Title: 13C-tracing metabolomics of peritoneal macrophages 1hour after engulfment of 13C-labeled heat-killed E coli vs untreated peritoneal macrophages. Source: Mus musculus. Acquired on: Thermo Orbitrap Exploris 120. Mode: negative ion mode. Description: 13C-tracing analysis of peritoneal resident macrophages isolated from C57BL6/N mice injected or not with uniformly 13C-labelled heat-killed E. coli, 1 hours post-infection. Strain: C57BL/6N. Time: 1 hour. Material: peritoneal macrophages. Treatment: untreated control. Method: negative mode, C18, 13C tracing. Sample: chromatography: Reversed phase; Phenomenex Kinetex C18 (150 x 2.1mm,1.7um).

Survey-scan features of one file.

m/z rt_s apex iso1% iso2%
117.929 166 4.1e6 - -
173.046 166 1.2e6 - -
279.233 167 6.2e6 18 -
609.529 167 1.3e6 45 -
241.217 167 3.1e6 - -
134.895 167 1.8e6 - -
118.918 167 1.1e6 - -
145.963 168 3.4e6 - -
241.217 168 4.8e6 18 -
571.513 168 1.5e6 45 -
738.508 168 1.2e6 45 -
116.929 169 3.5e7 - -
134.895 169 1.7e6 - -
117.929 169 3.8e6 - -
861.550 170 3.9e6 54 16
145.963 170 3.8e6 - -
158.939 170 1.7e6 - -
116.929 170 3.5e7 - -
241.217 171 1.1e7 18 -
571.513 172 3.2e6 36 8
158.939 172 2.0e6 - -
116.929 174 3.5e7 - -
114.934 174 2.0e6 - -
134.895 175 2.1e6 - -
117.929 175 3.8e6 - -
145.963 175 3.4e6 - -
126.965 176 1.2e6 - -
114.934 176 1.7e6 - -
887.566 176 1.3e6 51 -
134.895 177 2.4e6 - -
118.918 177 1.6e6 - -
331.264 178 1.1e6 24 -
173.046 178 1.1e6 - -
117.929 179 3.9e6 - -
158.939 180 2.1e6 - -
134.895 181 2.4e6 - -
365.219 181 1.2e6 18 -
117.929 181 3.9e6 - -
118.918 181 1.6e6 - -
112.986 182 4.3e6 - -
145.963 182 3.1e6 - -
134.895 182 3.3e6 - -
118.918 182 1.7e6 - -
116.929 184 3.6e7 - -
145.963 184 3.5e6 - -
114.934 184 1.9e6 - -
65.059 184 1.4e6 - -
117.929 184 4.9e6 - -
255.233 185 4.0e8 17 1
585.528 185 4.8e7 41 7
116.929 185 4.0e7 - -
365.265 185 2.4e7 19 37
511.473 185 2.2e7 38 7
509.362 185 1.6e7 31 40
351.221 185 8.8e6 16 4
236.096 185 5.4e6 9 4
729.626 185 4.2e6 54 13
158.939 185 2.8e6 - -
65.059 185 2.5e6 - -
118.918 185 2.2e6 - -
587.339 185 1.6e6 - -
495.318 185 1.4e6 22 -
291.210 185 1.3e6 21 28
256.233 185 1.3e6 - -
118.927 185 1.2e6 - -
561.438 185 1.1e6 26 -
913.581 185 9.9e5 42 16
134.895 185 4.8e6 - -
117.929 185 4.7e6 - -
202.079 185 3.5e6 - -
417.341 185 2.1e6 26 -
136.892 185 1.6e6 - -
145.963 186 3.8e6 - -
112.986 186 4.0e6 - -
536.381 186 3.7e6 36 5
281.249 187 2.5e7 20 2
611.544 187 3.5e6 46 6
377.237 187 9.8e5 15 -
116.929 189 3.3e7 - -
112.986 189 4.3e6 - -
117.929 189 3.8e6 - -
126.965 191 1.1e6 - -
740.524 192 3.7e6 44 -
747.518 194 1.9e6 - -
134.895 194 2.9e6 - -
269.249 195 2.5e6 16 -
145.963 195 3.2e6 - -
126.965 195 1.1e6 - -
117.929 196 3.7e6 - -
134.895 196 3.3e6 - -
145.963 196 3.1e6 - -
134.895 197 2.3e6 - -
145.963 198 3.3e6 - -
117.929 200 3.6e6 - -
269.249 200 5.7e6 19 1
145.963 200 3.4e6 - -
136.892 203 1.1e6 - -
116.929 204 3.2e7 - -
117.929 204 3.9e6 - -
145.963 204 3.2e6 - -
